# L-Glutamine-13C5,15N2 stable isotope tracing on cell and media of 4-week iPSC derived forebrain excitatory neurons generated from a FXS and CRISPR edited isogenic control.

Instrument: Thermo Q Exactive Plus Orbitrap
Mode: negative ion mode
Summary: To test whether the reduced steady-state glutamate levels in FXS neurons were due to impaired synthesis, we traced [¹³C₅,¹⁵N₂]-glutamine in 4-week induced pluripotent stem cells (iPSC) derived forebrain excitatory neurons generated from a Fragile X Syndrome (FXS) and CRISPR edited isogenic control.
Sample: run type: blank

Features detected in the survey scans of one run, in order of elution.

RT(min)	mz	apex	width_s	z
4.49	76.969	4.2e5	9	-
4.49	136.051	3.6e5	30	-
4.49	243.081	1.3e5	17	-
4.49	278.104	1.0e5	15	1
4.49	162.019	9.6e4	16	-
4.49	288.109	9.2e4	16	1
4.49	181.017	9.0e4	13	-
4.52	258.075	1.7e5	21	-
4.52	571.217	9.8e4	16	-
4.52	302.065	8.6e4	7	-
4.54	84.950	2.8e5	10	-
4.55	570.213	3.4e5	16	-
4.55	435.064	1.8e5	9	-
4.55	421.192	1.0e5	17	1
4.57	131.035	5.4e5	6	-
4.57	148.051	4.6e5	6	-
4.57	202.072	3.4e5	29	-
4.57	190.036	3.4e5	20	-
4.57	149.046	1.9e5	33	-
4.57	116.024	1.3e5	32	-
4.57	235.072	1.3e5	18	-
4.57	144.102	9.9e4	16	-
4.57	196.062	9.7e4	19	-
4.57	158.045	9.6e4	35	-
4.57	147.030	7.5e4	12	-
4.57	230.104	6.7e4	9	-
4.57	100.003	6.3e4	36	-
4.57	162.078	6.0e4	23	-
4.57	410.086	1.1e5	13	-
4.57	525.067	5.9e4	20	-
4.59	373.084	1.8e5	18	-
4.59	307.098	1.5e5	20	-
4.59	190.073	1.1e5	26	-
4.59	158.060	6.7e4	29	-
4.59	542.147	2.2e5	16	-
4.61	307.131	1.6e5	20	-
4.61	140.071	8.0e4	40	-
4.61	235.076	6.6e4	7	-
4.62	307.089	6.2e4	20	-
4.64	543.150	7.2e4	16	-
4.64	508.076	7.0e4	19	-
4.66	348.107	2.2e5	13	1
4.66	137.071	2.1e5	24	-
4.66	486.172	1.6e5	23	-
4.66	545.236	9.1e4	23	-
4.66	207.080	8.0e4	11	-
4.66	700.217	6.8e4	19	-
4.66	208.061	6.4e4	16	-
4.67	662.247	1.0e5	16	-
4.68	117.033	3.3e5	24	-
4.68	174.078	8.9e4	19	-
4.68	174.055	7.1e4	19	-
4.68	233.093	7.0e4	19	-
4.68	200.057	6.1e4	17	-
4.68	76.778	5.8e4	22	-
4.69	675.239	1.2e5	11	1
4.71	351.102	4.5e5	23	-
4.71	661.243	2.9e5	12	-
4.71	214.073	8.1e4	23	-
4.71	75.361	7.7e4	6	-
4.73	76.969	4.9e5	14	-
4.73	131.090	3.8e5	9	-
4.73	131.035	3.8e5	9	-
4.73	149.060	1.3e5	21	-
4.73	216.089	1.1e5	43	-
4.73	634.245	1.0e5	10	1
4.73	212.094	9.1e4	40	-
4.73	142.040	7.9e4	7	-
4.73	211.073	7.5e4	6	-
4.73	158.071	7.0e4	32	-
4.73	237.090	6.7e4	9	-
4.73	199.062	6.5e4	7	-
4.73	156.056	6.4e4	6	-
4.73	239.105	6.4e4	7	-
4.73	462.145	5.9e4	15	-
4.74	686.222	1.2e5	9	1
4.74	264.124	1.1e5	14	-
4.74	641.255	9.6e4	9	1
4.74	660.248	6.3e4	11	-
4.76	619.273	6.0e5	9	1
4.76	627.259	4.1e5	9	1
4.76	144.081	3.8e5	19	-
4.76	389.121	3.4e5	9	1
4.76	677.160	1.5e5	7	-
4.76	180.066	1.2e5	13	-
4.76	174.092	1.1e5	14	-
4.76	352.105	9.7e4	20	-
4.76	168.081	9.4e4	17	-
4.76	323.107	7.9e4	21	-
4.76	158.035	6.5e4	10	-
4.76	243.100	6.2e4	6	-
4.76	626.262	8.7e4	13	-
4.76	577.190	7.4e4	11	-
4.78	397.125	9.5e4	18	-
4.78	119.049	7.4e4	14	-
4.78	118.065	7.3e4	14	-
4.78	146.060	6.3e4	11	-
4.78	323.092	8.8e4	11	-
4.80	170.996	2.3e5	48	-
4.80	326.145	9.9e4	16	-
4.80	652.317	9.2e4	11	1
4.81	638.301	1.0e5	16	-
4.83	170.091	2.9e5	16	-
4.83	131.035	2.5e5	4	-
4.83	542.203	2.0e5	17	-
4.83	192.066	1.5e5	31	-
4.83	176.071	1.2e5	53	-
4.83	328.105	7.4e4	4	-
4.83	75.574	5.8e4	7	-
4.83	224.090	8.1e4	23	-
4.85	232.119	3.0e5	18	-
4.85	214.108	2.0e5	24	-
4.85	165.068	1.0e5	11	-
4.85	138.019	7.3e4	9	-
4.85	191.093	6.2e4	7	-
4.86	244.119	2.2e5	16	-
4.87	162.055	1.2e5	50	-
4.87	166.075	8.2e4	13	-
4.88	680.083	7.4e4	13	-
4.88	578.109	6.8e4	16	-
4.90	328.235	2.2e5	4	-
4.90	327.984	1.6e5	13	-
4.90	594.278	1.1e5	30	-
4.92	115.075	5.0e5	85	-
4.92	119.034	1.3e5	26	-
4.92	135.049	1.2e5	10	-
4.92	102.026	8.8e4	64	-
4.92	590.301	8.5e4	20	-
4.92	142.065	8.2e4	18	-
4.92	134.041	8.1e4	7	-
4.92	184.097	6.4e4	7	-
4.92	596.119	6.2e4	12	-
4.93	274.130	2.1e5	30	-
4.95	78.956	6.0e5	10	-
4.95	92.024	3.5e5	6	-
4.95	226.108	6.5e4	23	-
4.95	142.086	5.8e4	24	-
4.95	660.106	1.2e5	18	-
4.95	592.278	1.0e5	34	-
4.97	82.011	4.9e5	17	-
4.97	73.012	4.3e5	20	-
4.97	73.124	9.1e4	16	-
4.97	366.000	7.6e4	9	-
4.97	115.058	6.9e4	33	-
4.97	629.179	1.1e5	24	-
4.99	78.956	5.7e5	13	-
4.99	80.964	5.0e5	24	-
4.99	148.051	4.7e5	23	-
4.99	328.072	4.3e5	17	-
4.99	328.014	3.0e5	14	-
4.99	586.292	1.4e5	15	-
4.99	73.011	1.1e5	18	-
4.99	116.034	1.0e5	7	-
4.99	165.040	9.0e4	28	-
4.99	146.060	9.0e4	6	-
4.99	269.212	8.7e4	21	-
4.99	97.045	8.5e4	7	-
4.99	78.958	8.4e4	11	-
4.99	549.154	6.1e4	14	-
5.00	593.274	3.5e5	33	-
5.02	328.019	5.5e5	17	-
5.02	173.100	4.9e5	24	-
5.02	986.152	1.8e5	20	1
5.02	212.129	1.4e5	23	-
5.02	295.148	9.4e4	17	-
5.02	585.288	4.8e5	24	-
5.02	328.084	3.2e5	6	-
5.04	328.007	3.8e5	5	-
5.04	78.955	3.0e5	9	-
5.04	618.333	1.8e5	21	-
5.04	140.107	1.8e5	21	-
5.04	194.118	1.6e5	21	-
5.04	152.046	1.6e5	11	-
5.04	170.118	1.2e5	24	-
5.04	138.030	1.0e5	21	-
5.04	127.050	1.0e5	10	-
5.04	188.093	9.4e4	6	-
5.04	160.061	8.8e4	14	-
5.04	213.186	8.3e4	23	-
5.04	73.035	7.4e4	24	-
5.04	269.069	7.2e4	17	-
5.04	120.995	6.2e4	10	-
5.04	292.127	1.0e5	10	-
5.04	327.997	1.0e5	16	-
5.04	632.348	7.2e4	24	-
5.06	92.024	5.2e5	6	-
5.06	81.044	4.5e5	33	-
5.06	110.096	3.7e5	23	-
5.06	149.046	2.2e5	10	-
5.06	604.317	2.0e5	23	-
5.06	114.018	1.9e5	24	-
5.06	225.089	1.8e5	13	-
5.06	119.024	1.3e5	21	-
5.06	90.026	1.2e5	16	-
5.06	188.057	1.0e5	17	-
5.06	176.082	1.0e5	7	-
5.06	162.078	1.0e5	16	-
5.06	185.111	9.7e4	10	-
5.06	328.101	9.2e4	6	-
5.06	211.073	8.9e4	9	-
5.06	239.105	8.2e4	4	-
5.06	159.030	7.8e4	8	-
5.06	218.068	7.2e4	6	-
5.06	104.024	5.9e4	9	-
5.07	390.158	2.0e5	10	-
5.07	328.241	1.5e5	9	-
5.09	203.093	8.2e4	20	-
5.09	185.118	8.0e4	20	-
5.09	129.018	5.9e4	16	-
5.09	427.971	1.0e5	27	-
5.09	558.296	9.9e4	17	-
5.11	117.054	7.5e4	17	-
5.11	151.039	7.4e4	24	-
5.11	158.126	7.1e4	19	-
5.11	605.320	6.8e4	22	-
5.11	580.124	1.9e5	13	1
5.11	619.335	7.3e4	14	-
5.13	119.060	1.2e5	26	-
5.13	292.154	1.0e5	7	-
5.13	428.159	8.5e4	23	-
5.13	139.006	8.2e4	14	-
5.14	281.027	5.0e5	10	1
5.16	135.049	8.9e4	13	-
5.18	80.964	4.4e5	7	-
5.18	388.129	4.3e5	9	1
5.19	679.080	3.4e5	28	1
5.21	544.219	3.3e5	11	1
5.21	643.176	1.8e5	9	1
5.21	502.011	1.5e5	6	1
5.21	143.034	1.3e5	80	-
5.21	539.133	9.7e4	31	-
5.21	396.114	8.6e4	20	-
5.21	273.092	6.4e4	7	-
5.21	138.019	6.1e4	16	-
5.23	131.035	4.9e5	10	-
5.23	130.040	4.5e5	24	-
5.23	130.081	3.9e5	6	-
5.23	639.150	1.5e5	7	1
5.23	314.123	1.4e5	16	1
5.23	188.092	1.0e5	18	-
5.23	110.043	9.7e4	23	-
5.23	413.023	9.0e4	6	-
5.23	474.092	7.7e4	7	-
5.23	178.061	7.7e4	20	-
5.23	80.010	6.6e4	21	-
5.23	199.062	6.3e4	14	-
5.25	118.040	5.8e5	23	-
5.25	130.134	1.5e5	16	-
5.25	130.080	1.4e5	13	-
5.25	172.957	1.1e5	9	-
5.25	132.093	1.1e5	14	-
5.25	158.071	9.8e4	20	-
5.25	183.067	9.2e4	16	-
5.25	156.056	8.8e4	13	-
5.25	191.093	8.4e4	21	-
5.25	174.066	8.2e4	19	-
5.25	103.998	7.4e4	19	-
5.25	159.030	6.5e4	7	-
5.25	243.100	5.8e4	16	-
5.25	155.035	5.8e4	7	-
5.26	611.231	6.3e4	7	-
5.28	219.077	5.3e5	14	-
5.28	122.035	3.3e5	43	-
5.28	588.127	2.3e5	6	1
5.28	146.965	1.8e5	7	-
5.28	216.089	1.2e5	23	-
5.28	135.970	9.9e4	23	-
5.28	200.057	8.4e4	16	-
5.28	552.222	7.4e4	4	-
5.28	174.078	7.4e4	11	-
5.28	255.100	6.5e4	9	-
5.28	142.040	5.8e4	17	-
5.28	220.065	2.9e5	11	-
5.28	322.069	1.7e5	7	-
5.28	489.034	6.9e4	6	-
5.30	373.092	2.5e5	7	1
5.30	131.083	2.3e5	14	-
5.30	157.076	1.1e5	16	-
5.30	179.056	7.7e4	20	-
5.31	411.057	3.9e5	6	1
5.31	566.145	3.6e5	7	1
5.31	419.043	7.5e4	6	-
5.32	148.043	2.8e5	13	-
5.32	79.954	2.7e5	6	-
5.32	73.028	2.4e5	30	-
5.32	311.100	1.1e5	10	-
5.32	185.154	8.8e4	26	-
5.32	133.065	7.1e4	19	-
5.35	80.964	4.3e5	7	-
5.35	102.055	1.0e5	21	-
5.35	564.224	8.5e4	10	-
5.37	122.975	5.6e5	9	-
5.37	144.066	7.7e4	21	-
5.38	550.192	1.5e5	10	1
5.38	238.107	1.0e5	6	-
5.40	130.091	5.8e5	14	-
5.40	130.040	4.9e5	7	-
5.40	96.976	1.5e5	76	-
5.42	237.063	4.7e5	6	-
5.42	74.023	3.5e5	21	-
5.42	87.039	6.8e4	23	-
5.44	147.067	5.3e5	7	-
5.44	162.066	5.2e5	10	-
5.44	177.077	5.0e5	6	-
5.44	111.055	4.6e5	4	-
5.44	198.078	4.4e5	7	-
5.44	146.071	3.8e5	10	-
5.44	144.056	3.7e5	8	-
5.44	190.073	3.6e5	6	-
5.44	125.034	3.4e5	6	-
5.44	173.082	3.2e5	7	-
5.44	116.024	3.1e5	6	-
5.44	108.055	2.8e5	8	-
5.44	114.018	2.5e5	8	-
5.44	165.077	2.4e5	6	-
5.44	96.055	2.2e5	7	-
5.44	135.044	2.2e5	34	-
5.44	473.175	1.2e5	4	-
5.47	93.970	2.5e5	7	-
5.47	128.071	2.1e5	23	-
5.49	106.979	3.2e5	6	-
5.49	136.005	2.9e5	17	-
5.51	95.979	3.0e5	23	-
5.51	235.327	2.3e5	4	-
5.54	240.084	3.9e5	14	-
5.54	113.023	3.9e5	24	-
5.54	80.962	2.2e5	14	-
5.56	81.950	3.7e5	8	-
5.56	448.180	3.3e5	20	-
5.56	118.798	2.5e5	14	-
5.56	473.175	3.5e5	6	-
5.56	253.087	3.1e5	11	-
5.58	137.103	4.3e5	20	-
5.58	498.176	4.0e5	12	-
5.58	951.391	3.9e5	11	1
5.58	107.024	3.2e5	7	-
5.58	81.428	1.5e5	6	-
5.59	513.146	2.0e5	8	-
5.61	97.045	3.2e5	15	-
5.61	479.182	1.5e5	8	-
5.63	80.964	5.0e5	17	-
5.65	237.043	2.0e5	7	-
5.68	81.044	3.0e5	7	-
5.68	146.045	2.2e5	17	-
5.68	150.039	1.7e5	13	-
5.70	95.979	3.5e5	70	-
5.70	131.034	2.0e5	7	-
5.70	312.093	2.1e5	11	-
5.72	115.075	4.4e5	7	-
5.72	218.103	3.5e5	16	-
5.72	196.061	2.3e5	18	-
5.72	260.114	1.7e5	10	-
5.72	237.058	1.6e5	7	-
5.72	212.075	1.5e5	99	-
5.72	458.201	8.1e4	4	-
5.75	311.100	6.1e5	14	-
5.75	92.024	3.2e5	6	-
5.75	136.050	2.4e5	8	-
5.75	200.092	2.1e5	16	-
5.75	158.060	1.5e5	26	-
5.75	437.162	1.4e5	9	-
5.75	598.219	5.9e4	10	-
5.75	596.218	5.8e4	7	-
5.77	131.035	3.6e5	10	-
5.77	230.104	1.6e5	8	-
5.77	110.060	1.4e5	11	-
5.77	414.101	1.3e5	7	-
5.77	260.077	7.9e4	5	-
5.77	297.244	7.4e4	4	-
5.79	87.039	3.3e5	14	-
5.79	597.215	1.9e5	10	-
5.79	524.209	1.5e5	13	1
5.79	154.057	1.4e5	11	-
5.79	388.143	1.2e5	6	-
5.79	461.149	1.1e5	7	-
5.79	589.229	9.7e4	10	-
5.79	267.046	7.6e4	7	-
5.79	127.039	7.4e4	32	-
5.79	286.111	7.0e4	5	-
5.79	105.050	6.8e4	13	-
5.79	105.018	6.0e4	9	-
5.79	180.066	5.9e4	10	-
5.82	757.254	8.4e4	7	-
5.82	139.006	7.8e4	42	-
5.82	96.984	7.3e4	95	-
5.82	203.093	6.4e4	13	-
5.82	499.167	1.2e5	17	1
5.82	525.131	8.8e4	9	-
5.82	520.197	7.7e4	8	1
5.82	282.099	6.7e4	10	-
5.82	487.107	6.4e4	7	-
5.84	455.135	4.1e5	10	1
5.84	185.111	5.9e4	11	-
5.87	566.246	2.3e5	16	1
5.87	375.135	6.0e4	9	-
5.87	382.098	8.6e4	17	-
5.87	516.255	7.1e4	10	-
5.89	80.964	5.3e5	43	-
5.89	130.082	7.8e4	19	-
5.89	130.081	7.6e4	24	-
